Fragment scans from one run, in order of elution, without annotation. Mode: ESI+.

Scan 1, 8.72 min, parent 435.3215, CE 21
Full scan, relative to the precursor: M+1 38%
peak_list = [(75.9167, 167), (78.9475, 179), (98.1156, 183), (253.8900, 177), (332.2183, 171), (435.3242, 1000)]

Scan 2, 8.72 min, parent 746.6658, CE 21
peak_list = [(102.1276, 256), (184.0733, 1000), (605.5494, 82), (631.5662, 21)]

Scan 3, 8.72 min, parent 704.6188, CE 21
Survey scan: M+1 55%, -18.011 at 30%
peak_list = [(77.9516, 85), (82.0705, 61), (101.9647, 73), (184.0734, 1000), (323.0405, 61), (515.0488, 62), (535.6492, 65), (606.0171, 64)]

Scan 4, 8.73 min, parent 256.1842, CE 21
peak_list = [(194.0093, 59), (256.1842, 1000)]

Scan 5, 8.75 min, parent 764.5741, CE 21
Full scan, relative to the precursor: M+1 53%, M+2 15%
peak_list = [(102.1277, 1000), (764.5742, 370)]

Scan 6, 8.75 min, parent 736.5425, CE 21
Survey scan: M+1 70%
peak_list = [(89.8790, 15), (102.1279, 27), (344.1940, 13), (428.4168, 14), (495.2646, 48), (551.3274, 109), (607.3896, 128), (636.9494, 16), (663.4521, 124), (736.5422, 1000)]

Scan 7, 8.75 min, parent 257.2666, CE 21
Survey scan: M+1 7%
peak_list = [(67.0190, 9), (195.0124, 13), (196.0058, 14), (205.9675, 9), (257.2669, 1000)]

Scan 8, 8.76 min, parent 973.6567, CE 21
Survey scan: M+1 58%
peak_list = [(146.9819, 30), (203.0851, 42), (654.6151, 471), (655.6200, 33), (778.6079, 688), (779.6096, 69), (837.6814, 1000), (838.6860, 108), (973.6564, 844)]

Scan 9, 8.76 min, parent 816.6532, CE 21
peak_list = [(184.0732, 1000), (185.0769, 97)]

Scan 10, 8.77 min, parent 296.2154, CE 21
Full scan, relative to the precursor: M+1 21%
peak_list = [(125.1073, 208), (207.1855, 453), (296.2154, 1000)]

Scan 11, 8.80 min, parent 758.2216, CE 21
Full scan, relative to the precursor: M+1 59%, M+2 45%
peak_list = [(184.0733, 977), (281.0508, 160), (299.0615, 350), (341.0175, 82), (355.0697, 177), (359.0272, 136), (415.0369, 110), (429.0884, 118), (503.1072, 139), (758.2215, 1000)]

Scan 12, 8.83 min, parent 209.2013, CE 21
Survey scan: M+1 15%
peak_list = [(149.0234, 45), (167.0339, 7), (209.2011, 1000)]

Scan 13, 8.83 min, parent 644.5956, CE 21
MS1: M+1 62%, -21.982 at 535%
peak_list = [(644.5942, 1000)]

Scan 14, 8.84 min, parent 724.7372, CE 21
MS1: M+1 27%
peak_list = [(102.1277, 854), (264.2686, 439), (265.2719, 350), (552.3314, 206), (553.3321, 180), (604.6011, 189), (605.6053, 1000), (609.3967, 203), (623.6146, 455), (665.4584, 267)]

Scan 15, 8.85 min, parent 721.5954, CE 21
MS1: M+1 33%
peak_list = [(184.0732, 41), (264.2691, 17), (495.2675, 16), (506.4880, 8), (551.3287, 29), (606.5506, 14), (607.3909, 47), (630.6187, 26), (663.4535, 52), (721.5947, 1000)]

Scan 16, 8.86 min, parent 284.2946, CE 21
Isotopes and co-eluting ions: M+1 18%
peak_list = [(284.0557, 12), (284.2946, 1000)]

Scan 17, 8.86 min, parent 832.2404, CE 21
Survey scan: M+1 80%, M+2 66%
peak_list = [(149.0450, 54), (221.0844, 117), (239.0950, 86), (281.0511, 96), (299.0618, 183), (355.0700, 532), (359.0286, 69), (415.0366, 77), (429.0884, 53), (832.2402, 1000)]

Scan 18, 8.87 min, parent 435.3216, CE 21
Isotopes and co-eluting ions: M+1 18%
peak_list = [(51.9572, 203), (57.8880, 188), (58.0774, 217), (60.0922, 193), (194.0265, 211), (228.2048, 257), (371.4572, 207), (421.0157, 238), (435.3261, 1000)]

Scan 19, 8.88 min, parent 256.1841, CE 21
peak_list = [(88.0756, 11), (194.0093, 60), (256.1841, 1000)]

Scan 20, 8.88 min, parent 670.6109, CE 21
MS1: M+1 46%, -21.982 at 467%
peak_list = [(670.6099, 1000)]

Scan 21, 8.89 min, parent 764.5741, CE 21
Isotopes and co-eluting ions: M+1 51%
peak_list = [(102.1277, 1000), (764.5742, 362)]

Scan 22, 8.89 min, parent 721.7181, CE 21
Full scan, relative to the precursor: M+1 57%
peak_list = [(184.0734, 173), (264.2686, 715), (282.2795, 130), (495.2653, 133), (551.3283, 220), (607.3911, 375), (612.6100, 156), (630.6183, 1000), (648.6284, 427), (663.4548, 436)]

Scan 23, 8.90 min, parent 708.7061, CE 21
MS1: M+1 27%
peak_list = [(88.1121, 208), (94.9836, 167), (131.8769, 137), (184.0736, 181), (264.2687, 517), (265.2722, 242), (369.7051, 141), (631.6225, 1000), (649.6292, 406), (673.6876, 156)]

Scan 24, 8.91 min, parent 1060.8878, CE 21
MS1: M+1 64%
peak_list = [(413.2658, 110), (670.6103, 1000), (671.6130, 65), (1060.8892, 20)]

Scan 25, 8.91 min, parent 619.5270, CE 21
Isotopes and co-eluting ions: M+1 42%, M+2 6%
peak_list = [(619.5260, 1000)]

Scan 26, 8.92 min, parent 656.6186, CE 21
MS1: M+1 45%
peak_list = [(179.1312, 69), (265.0869, 61), (441.4120, 63), (488.7667, 69), (651.4380, 55), (656.6189, 1000)]

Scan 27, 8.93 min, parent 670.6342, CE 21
peak_list = [(74.0964, 1000)]

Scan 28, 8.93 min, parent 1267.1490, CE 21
peak_list = [(619.5262, 28), (670.6102, 1000), (671.6132, 57)]

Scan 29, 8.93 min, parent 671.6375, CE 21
peak_list = [(74.0964, 1000), (75.0997, 120)]

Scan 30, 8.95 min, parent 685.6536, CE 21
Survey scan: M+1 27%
peak_list = [(73.0468, 63), (88.1120, 1000), (89.1153, 133), (355.0698, 86), (356.0709, 67), (359.0285, 71), (360.0290, 83), (429.0890, 79), (430.0887, 135), (685.6487, 109)]

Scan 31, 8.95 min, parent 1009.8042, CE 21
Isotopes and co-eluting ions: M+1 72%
peak_list = [(413.2660, 1000), (414.2712, 41), (619.5266, 522), (620.5303, 28), (1009.8032, 28)]

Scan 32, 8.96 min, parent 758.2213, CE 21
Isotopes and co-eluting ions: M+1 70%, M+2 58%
peak_list = [(184.0733, 744), (221.0846, 80), (281.0508, 189), (299.0617, 268), (355.0700, 183), (359.0280, 152), (415.0359, 154), (429.0892, 92), (503.1076, 114), (758.2217, 1000)]

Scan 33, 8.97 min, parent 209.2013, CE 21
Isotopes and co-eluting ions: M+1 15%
peak_list = [(149.0233, 48), (167.0340, 9), (209.2010, 1000)]

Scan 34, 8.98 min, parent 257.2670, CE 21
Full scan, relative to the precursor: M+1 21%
peak_list = [(78.9152, 9), (147.0735, 9), (194.0082, 11), (195.0124, 21), (257.2668, 1000)]

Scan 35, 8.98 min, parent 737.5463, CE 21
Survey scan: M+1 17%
peak_list = [(88.1120, 257), (299.7746, 32), (310.3572, 32), (420.5044, 31), (451.4148, 36), (496.2705, 38), (552.3302, 68), (608.3917, 59), (664.4592, 148), (737.5460, 1000)]

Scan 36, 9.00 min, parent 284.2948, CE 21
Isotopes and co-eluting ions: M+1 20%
peak_list = [(284.0558, 11), (284.2945, 1000)]

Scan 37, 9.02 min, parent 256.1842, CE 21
peak_list = [(88.0756, 8), (125.1074, 8), (194.0092, 59), (256.1841, 1000)]

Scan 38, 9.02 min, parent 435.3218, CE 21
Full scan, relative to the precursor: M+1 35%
peak_list = [(98.9842, 264), (136.9764, 302), (144.9072, 280), (214.2214, 240), (215.1167, 267), (248.9156, 237), (299.2048, 271), (329.7521, 245), (435.3254, 1000)]

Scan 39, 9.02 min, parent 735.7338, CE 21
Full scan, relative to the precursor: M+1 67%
peak_list = [(83.9026, 96), (88.1121, 1000), (146.9057, 112), (184.0740, 501), (307.9698, 113), (551.3267, 170), (607.3900, 310), (630.6164, 170), (663.4528, 353), (700.7601, 95)]

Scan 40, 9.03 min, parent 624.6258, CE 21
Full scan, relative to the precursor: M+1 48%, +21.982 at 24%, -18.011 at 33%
peak_list = [(88.1121, 307), (266.2846, 57), (284.2949, 150), (302.3051, 45), (340.3574, 57), (513.2550, 42), (537.5341, 41), (565.5667, 154), (606.6176, 785), (624.6291, 1000)]

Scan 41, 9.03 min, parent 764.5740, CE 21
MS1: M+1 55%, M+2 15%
peak_list = [(102.1277, 1000), (764.5739, 435)]

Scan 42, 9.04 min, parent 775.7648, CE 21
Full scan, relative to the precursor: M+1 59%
peak_list = [(102.1277, 410), (184.0733, 1000), (185.0769, 88), (201.7946, 59), (203.0854, 420), (207.9748, 60), (262.2532, 90), (591.5309, 67), (656.6335, 242), (674.6453, 138)]

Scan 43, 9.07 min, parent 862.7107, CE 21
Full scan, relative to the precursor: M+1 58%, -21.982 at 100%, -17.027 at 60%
peak_list = [(200.2008, 10), (862.7107, 1000)]

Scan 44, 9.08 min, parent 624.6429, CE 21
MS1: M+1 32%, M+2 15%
peak_list = [(88.1121, 1000), (221.0846, 88), (239.0950, 124), (281.2954, 93), (282.2787, 80), (295.1024, 150), (513.2543, 109), (537.5331, 109), (565.5667, 362), (606.6177, 241)]

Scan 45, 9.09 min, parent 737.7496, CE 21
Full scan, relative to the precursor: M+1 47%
peak_list = [(88.1123, 366), (96.0504, 302), (102.1279, 928), (264.2693, 331), (368.7299, 276), (401.2364, 316), (578.2006, 273), (619.6212, 1000), (637.6310, 391)]

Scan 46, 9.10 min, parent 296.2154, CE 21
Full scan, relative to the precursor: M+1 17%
peak_list = [(125.1072, 195), (207.1855, 439), (296.2154, 1000)]

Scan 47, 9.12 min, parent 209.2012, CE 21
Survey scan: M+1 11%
peak_list = [(149.0233, 39), (167.0338, 8), (209.2012, 1000)]

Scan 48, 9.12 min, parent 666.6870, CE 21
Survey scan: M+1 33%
peak_list = [(102.1276, 1000), (339.2894, 143), (341.3053, 232), (365.3047, 238), (367.3206, 99), (554.3380, 96), (565.5659, 189), (610.3997, 64), (631.5650, 364), (666.6896, 199)]

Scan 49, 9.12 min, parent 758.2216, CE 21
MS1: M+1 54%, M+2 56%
peak_list = [(184.0731, 658), (281.0508, 114), (299.0614, 309), (341.0176, 62), (355.0691, 156), (359.0285, 158), (415.0373, 110), (429.0890, 152), (503.1088, 125), (758.2208, 1000)]

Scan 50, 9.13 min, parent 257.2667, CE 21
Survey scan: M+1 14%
peak_list = [(67.9219, 7), (77.9400, 9), (195.0122, 16), (196.0050, 11), (225.7610, 8), (257.2668, 1000)]

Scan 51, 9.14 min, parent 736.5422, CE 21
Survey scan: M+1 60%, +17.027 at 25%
peak_list = [(88.1122, 847), (161.0732, 268), (264.2679, 279), (405.2899, 278), (456.4603, 358), (496.2715, 272), (552.3274, 542), (573.9107, 277), (608.3926, 562), (664.4561, 1000)]

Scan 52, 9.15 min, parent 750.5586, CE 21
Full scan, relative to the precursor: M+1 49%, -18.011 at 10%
peak_list = [(88.1120, 1000), (102.1276, 29), (750.5580, 565)]

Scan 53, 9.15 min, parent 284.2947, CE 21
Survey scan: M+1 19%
peak_list = [(284.0553, 6), (284.2947, 1000)]

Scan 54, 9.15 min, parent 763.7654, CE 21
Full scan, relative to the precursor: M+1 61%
peak_list = [(102.1277, 1000), (184.0739, 24), (578.5204, 20)]

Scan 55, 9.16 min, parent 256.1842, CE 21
peak_list = [(88.0756, 10), (194.0091, 60), (256.1840, 1000)]

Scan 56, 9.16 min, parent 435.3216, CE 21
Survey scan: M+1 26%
peak_list = [(82.0725, 359), (100.0371, 294), (121.9506, 250), (202.0898, 514), (290.9196, 312), (340.3232, 272), (435.3253, 1000)]

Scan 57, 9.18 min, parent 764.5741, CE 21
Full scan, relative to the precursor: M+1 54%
peak_list = [(102.1276, 1000), (764.5735, 376)]

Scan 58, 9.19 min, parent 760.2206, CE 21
peak_list = [(184.0732, 1000), (281.0506, 22), (299.0618, 44), (301.0587, 21), (760.2204, 224)]

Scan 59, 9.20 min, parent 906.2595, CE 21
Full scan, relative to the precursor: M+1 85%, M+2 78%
peak_list = [(149.0448, 58), (221.0845, 117), (225.0430, 62), (239.0948, 92), (299.0619, 120), (341.0178, 102), (355.0699, 339), (359.0285, 153), (429.0887, 281), (906.2594, 1000)]

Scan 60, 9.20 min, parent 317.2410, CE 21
peak_list = [(69.9868, 129), (70.9418, 124), (82.9420, 116), (99.0686, 152), (102.1277, 1000), (124.0841, 148), (131.8810, 152), (159.0886, 123), (240.8824, 127)]

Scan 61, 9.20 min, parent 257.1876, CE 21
peak_list = [(95.9523, 11), (152.1482, 13), (195.0126, 50), (196.0053, 31), (196.0166, 11), (257.1876, 1000)]

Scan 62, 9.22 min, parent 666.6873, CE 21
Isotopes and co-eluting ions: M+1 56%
peak_list = [(72.9046, 73), (84.9368, 71), (98.9375, 70), (102.1277, 1000), (103.1309, 136), (118.8927, 70), (153.0036, 83), (371.9136, 75), (397.9027, 74), (566.5700, 239)]

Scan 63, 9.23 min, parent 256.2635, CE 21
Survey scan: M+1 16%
peak_list = [(194.0093, 44), (256.2633, 1000)]

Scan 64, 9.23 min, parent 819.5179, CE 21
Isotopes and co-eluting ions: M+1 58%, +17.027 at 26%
peak_list = [(184.0734, 1000), (185.0770, 320), (211.0439, 204), (239.0869, 182), (287.9261, 166), (301.0481, 187), (346.3660, 174), (495.9143, 167), (625.0062, 293), (634.5817, 470)]

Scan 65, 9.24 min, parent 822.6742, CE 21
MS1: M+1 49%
peak_list = [(117.0998, 20), (125.9693, 23), (137.0773, 22), (164.0091, 21), (184.0733, 1000), (219.8552, 22), (440.7556, 23), (578.8170, 24), (769.3033, 24), (822.6746, 771)]

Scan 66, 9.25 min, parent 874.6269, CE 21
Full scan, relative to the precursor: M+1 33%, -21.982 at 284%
peak_list = [(167.9793, 14), (184.0732, 21), (185.9900, 10), (441.2377, 13), (471.0015, 9), (506.2611, 17), (689.6431, 188), (765.7803, 9), (815.5919, 14), (874.6268, 1000)]

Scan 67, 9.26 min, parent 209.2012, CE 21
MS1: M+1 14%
peak_list = [(149.0232, 39), (167.0338, 10), (209.2010, 1000)]

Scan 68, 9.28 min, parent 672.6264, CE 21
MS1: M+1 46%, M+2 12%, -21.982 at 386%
peak_list = [(672.6259, 1000)]

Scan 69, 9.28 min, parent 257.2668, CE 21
peak_list = [(86.8994, 7), (195.0124, 22), (257.2669, 1000)]

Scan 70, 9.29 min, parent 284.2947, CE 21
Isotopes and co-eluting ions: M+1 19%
peak_list = [(284.0559, 10), (284.2946, 1000)]

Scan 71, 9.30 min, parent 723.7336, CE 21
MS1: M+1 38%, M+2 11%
peak_list = [(202.0900, 135), (264.2689, 453), (265.2719, 323), (282.2798, 136), (609.3980, 143), (615.6265, 174), (632.6325, 112), (633.6355, 1000), (651.6469, 519), (665.4601, 179)]

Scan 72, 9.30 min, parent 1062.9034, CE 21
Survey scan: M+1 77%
peak_list = [(413.2660, 191), (672.6257, 1000), (673.6275, 64), (1062.9034, 78)]

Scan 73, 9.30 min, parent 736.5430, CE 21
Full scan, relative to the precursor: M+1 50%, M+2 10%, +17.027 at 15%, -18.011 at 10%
peak_list = [(88.1121, 63), (202.0898, 36), (489.1627, 20), (495.2635, 33), (536.4131, 21), (551.3276, 83), (607.3914, 151), (663.4518, 146), (736.5413, 1000)]

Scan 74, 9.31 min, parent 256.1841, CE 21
peak_list = [(88.0757, 8), (102.0913, 9), (194.0092, 57), (256.1841, 1000)]

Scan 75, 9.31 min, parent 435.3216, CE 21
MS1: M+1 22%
peak_list = [(54.0831, 343), (98.9847, 326), (116.1139, 321), (435.3246, 1000)]

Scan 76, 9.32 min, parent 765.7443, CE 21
peak_list = [(102.1277, 1000), (103.1310, 157), (116.1071, 37), (203.0852, 23), (632.6329, 22)]

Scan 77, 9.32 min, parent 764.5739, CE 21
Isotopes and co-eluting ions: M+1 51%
peak_list = [(88.1121, 27), (102.1277, 1000), (764.5739, 359)]

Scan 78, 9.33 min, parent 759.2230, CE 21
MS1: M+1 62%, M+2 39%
peak_list = [(184.0733, 895), (221.0846, 82), (281.0511, 94), (299.0610, 164), (359.0275, 73), (360.0294, 64), (429.0879, 71), (430.0895, 85), (673.6277, 90), (759.2225, 1000)]

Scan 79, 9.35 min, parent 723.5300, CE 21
peak_list = [(264.2691, 108), (496.2696, 110), (551.3299, 63), (552.3320, 170), (608.3940, 232), (632.6353, 141), (650.6465, 47), (663.4579, 45), (664.4570, 279), (723.5312, 1000)]

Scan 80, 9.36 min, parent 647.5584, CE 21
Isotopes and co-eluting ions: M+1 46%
peak_list = [(647.5574, 1000)]

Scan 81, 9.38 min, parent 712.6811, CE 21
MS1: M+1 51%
peak_list = [(88.1120, 1000), (712.6836, 92)]

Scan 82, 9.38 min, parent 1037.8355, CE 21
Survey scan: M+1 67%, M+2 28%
peak_list = [(301.1411, 36), (413.2659, 1000), (414.2707, 45), (647.5576, 587), (648.5601, 51), (1037.8352, 38)]

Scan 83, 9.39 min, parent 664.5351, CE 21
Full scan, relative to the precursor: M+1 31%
peak_list = [(439.2023, 17), (440.2072, 27), (495.2651, 163), (496.2690, 384), (551.3284, 134), (552.3312, 476), (607.3932, 46), (608.3939, 430), (609.3978, 14), (664.5356, 1000)]

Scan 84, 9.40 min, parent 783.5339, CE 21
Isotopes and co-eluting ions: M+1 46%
peak_list = [(158.9639, 33), (647.5577, 1000), (648.5588, 47), (783.5275, 95)]

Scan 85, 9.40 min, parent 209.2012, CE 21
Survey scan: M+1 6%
peak_list = [(149.0232, 52), (167.0338, 7), (209.2010, 1000)]

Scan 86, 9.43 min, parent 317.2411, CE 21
peak_list = [(70.0410, 157), (83.1112, 173), (102.1276, 1000), (203.0851, 783), (268.0439, 145), (274.2432, 157), (309.9423, 147)]

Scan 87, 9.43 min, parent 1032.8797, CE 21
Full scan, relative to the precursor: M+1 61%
peak_list = [(202.0899, 1000), (351.7613, 617), (388.6573, 612), (438.9550, 641), (571.0316, 608), (823.2083, 734), (824.7521, 735)]

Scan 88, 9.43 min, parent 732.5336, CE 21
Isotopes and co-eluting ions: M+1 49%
peak_list = [(107.9666, 144), (113.0229, 27), (135.0049, 33), (184.0733, 1000), (202.0898, 35), (307.2667, 27), (368.4201, 28), (450.1420, 30), (647.5577, 511), (666.7079, 32)]

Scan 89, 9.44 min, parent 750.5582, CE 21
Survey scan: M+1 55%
peak_list = [(88.1120, 1000), (750.5583, 580)]

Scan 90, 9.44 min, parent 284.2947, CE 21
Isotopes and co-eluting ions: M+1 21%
peak_list = [(284.0558, 11), (284.2946, 1000)]

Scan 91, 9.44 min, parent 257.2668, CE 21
peak_list = [(82.9705, 10), (140.8342, 9), (194.0098, 11), (195.0128, 14), (196.0050, 18), (215.9160, 8), (257.2669, 1000)]

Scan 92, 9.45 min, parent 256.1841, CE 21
peak_list = [(88.0757, 8), (125.1073, 7), (194.0093, 55), (256.1841, 1000)]

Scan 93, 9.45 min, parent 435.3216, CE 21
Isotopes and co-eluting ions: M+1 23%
peak_list = [(81.0867, 244), (82.1081, 251), (90.0529, 239), (271.1532, 268), (378.1556, 283), (435.3246, 1000)]

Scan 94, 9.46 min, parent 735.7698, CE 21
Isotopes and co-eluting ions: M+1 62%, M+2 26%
peak_list = [(102.1278, 800), (126.9215, 234), (158.0653, 250), (184.0734, 1000), (495.2645, 353), (551.3278, 692), (607.3901, 615), (634.6508, 349), (663.4562, 554), (729.0651, 381)]

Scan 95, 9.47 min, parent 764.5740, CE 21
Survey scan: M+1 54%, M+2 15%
peak_list = [(102.1276, 1000), (764.5735, 389)]

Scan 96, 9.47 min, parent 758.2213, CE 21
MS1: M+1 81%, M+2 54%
peak_list = [(149.0450, 87), (184.0733, 429), (281.0508, 116), (299.0619, 252), (355.0700, 114), (359.0280, 161), (415.0367, 158), (429.0891, 103), (503.1078, 102), (758.2216, 1000)]

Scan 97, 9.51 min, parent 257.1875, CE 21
peak_list = [(115.8905, 12), (125.1068, 13), (128.9160, 12), (195.0126, 34), (196.0058, 16), (257.1875, 1000)]

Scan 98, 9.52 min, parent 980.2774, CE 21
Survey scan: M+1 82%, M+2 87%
peak_list = [(149.0448, 89), (221.0842, 120), (239.0948, 89), (281.0510, 109), (299.0614, 211), (355.0696, 228), (359.0284, 136), (415.0365, 102), (429.0882, 159), (980.2775, 1000)]

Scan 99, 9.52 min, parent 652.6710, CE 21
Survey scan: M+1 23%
peak_list = [(88.1120, 1000), (126.9241, 64), (284.2947, 198), (302.3056, 90), (324.9651, 69), (368.3917, 86), (565.5656, 177), (593.5969, 90), (634.6462, 406), (652.6649, 996)]

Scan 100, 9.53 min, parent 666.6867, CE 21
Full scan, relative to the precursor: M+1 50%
peak_list = [(102.1276, 1000), (119.1388, 43), (150.1650, 41), (202.0896, 71), (265.2709, 57), (391.8792, 45), (565.5682, 277), (648.6562, 167), (666.6932, 213)]

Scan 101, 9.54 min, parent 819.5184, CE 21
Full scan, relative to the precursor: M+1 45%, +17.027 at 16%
peak_list = [(177.9615, 475), (184.0736, 1000), (196.9460, 462), (409.3020, 524), (598.0647, 479), (634.5876, 927), (739.9636, 434)]

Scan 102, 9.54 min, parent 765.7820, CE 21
peak_list = [(102.1276, 1000), (103.1310, 142)]

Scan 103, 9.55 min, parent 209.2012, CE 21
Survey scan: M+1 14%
peak_list = [(127.1232, 6), (149.0233, 51), (167.0338, 7), (209.2010, 1000)]

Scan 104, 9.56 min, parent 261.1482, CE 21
peak_list = [(260.9371, 140), (261.1124, 191), (261.1308, 1000), (261.2339, 173)]

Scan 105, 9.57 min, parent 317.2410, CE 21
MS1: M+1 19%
peak_list = [(84.9135, 186), (90.0336, 189), (102.1278, 1000), (203.0853, 883)]

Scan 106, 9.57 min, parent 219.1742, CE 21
peak_list = [(53.9057, 19), (65.0363, 18), (191.7797, 20), (219.1743, 1000)]

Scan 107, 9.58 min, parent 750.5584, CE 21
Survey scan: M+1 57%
peak_list = [(88.1120, 1000), (750.5585, 571)]

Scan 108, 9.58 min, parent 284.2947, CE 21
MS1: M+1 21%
peak_list = [(80.9479, 6), (284.2946, 1000)]

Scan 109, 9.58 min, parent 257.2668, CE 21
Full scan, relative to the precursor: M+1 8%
peak_list = [(79.9899, 8), (148.9917, 7), (180.9429, 8), (194.0099, 12), (195.0125, 16), (196.0050, 13), (257.2669, 1000)]

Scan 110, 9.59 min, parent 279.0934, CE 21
peak_list = [(57.0699, 65), (71.0855, 77), (149.0232, 1000), (167.0338, 381), (279.0932, 183)]

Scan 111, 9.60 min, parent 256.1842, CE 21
peak_list = [(88.0757, 9), (125.1072, 7), (194.0092, 53), (256.1840, 1000)]

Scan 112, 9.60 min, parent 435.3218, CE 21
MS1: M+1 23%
peak_list = [(52.9835, 215), (56.0431, 214), (64.9545, 224), (164.1944, 260), (338.8784, 260), (435.3239, 1000)]

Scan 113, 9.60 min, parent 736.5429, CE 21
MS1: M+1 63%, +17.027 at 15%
peak_list = [(184.0717, 29), (219.9612, 21), (495.2665, 25), (501.3633, 22), (551.3275, 91), (607.3901, 147), (663.4542, 147), (695.0521, 23), (736.5424, 1000)]

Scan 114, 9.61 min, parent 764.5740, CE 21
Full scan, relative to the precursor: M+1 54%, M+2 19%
peak_list = [(102.1276, 1000), (764.5742, 404)]

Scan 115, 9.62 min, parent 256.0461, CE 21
peak_list = [(88.0757, 86), (194.0092, 533), (203.0851, 123), (256.0459, 1000)]

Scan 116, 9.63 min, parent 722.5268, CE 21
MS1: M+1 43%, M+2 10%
peak_list = [(122.0671, 16), (375.9797, 20), (416.2531, 20), (492.2381, 18), (495.2658, 89), (551.3278, 181), (554.0939, 18), (607.3900, 306), (663.4522, 300), (722.5266, 1000)]

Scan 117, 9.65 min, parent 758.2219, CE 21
peak_list = [(149.0450, 124), (184.0732, 338), (281.0504, 150), (299.0615, 318), (355.0689, 134), (359.0285, 158), (415.0364, 138), (429.0893, 143), (503.1077, 119), (758.2215, 1000)]

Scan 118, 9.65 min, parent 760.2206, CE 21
peak_list = [(149.0448, 28), (184.0733, 1000), (299.0615, 43), (301.0597, 22), (505.1071, 23), (760.2200, 352)]

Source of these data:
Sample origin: Homo sapiens; human cytomegalovirus
Acquired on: Thermo Orbitrap Exploris 240
Preparation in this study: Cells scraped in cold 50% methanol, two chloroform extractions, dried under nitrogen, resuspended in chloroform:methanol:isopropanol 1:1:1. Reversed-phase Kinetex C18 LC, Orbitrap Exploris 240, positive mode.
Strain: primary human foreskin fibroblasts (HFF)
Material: cultured primary fibroblast cells
Method: positive mode, reversed phase C18
Dose: 100 ug/mL
Time: 72 hours post infection
Treatment: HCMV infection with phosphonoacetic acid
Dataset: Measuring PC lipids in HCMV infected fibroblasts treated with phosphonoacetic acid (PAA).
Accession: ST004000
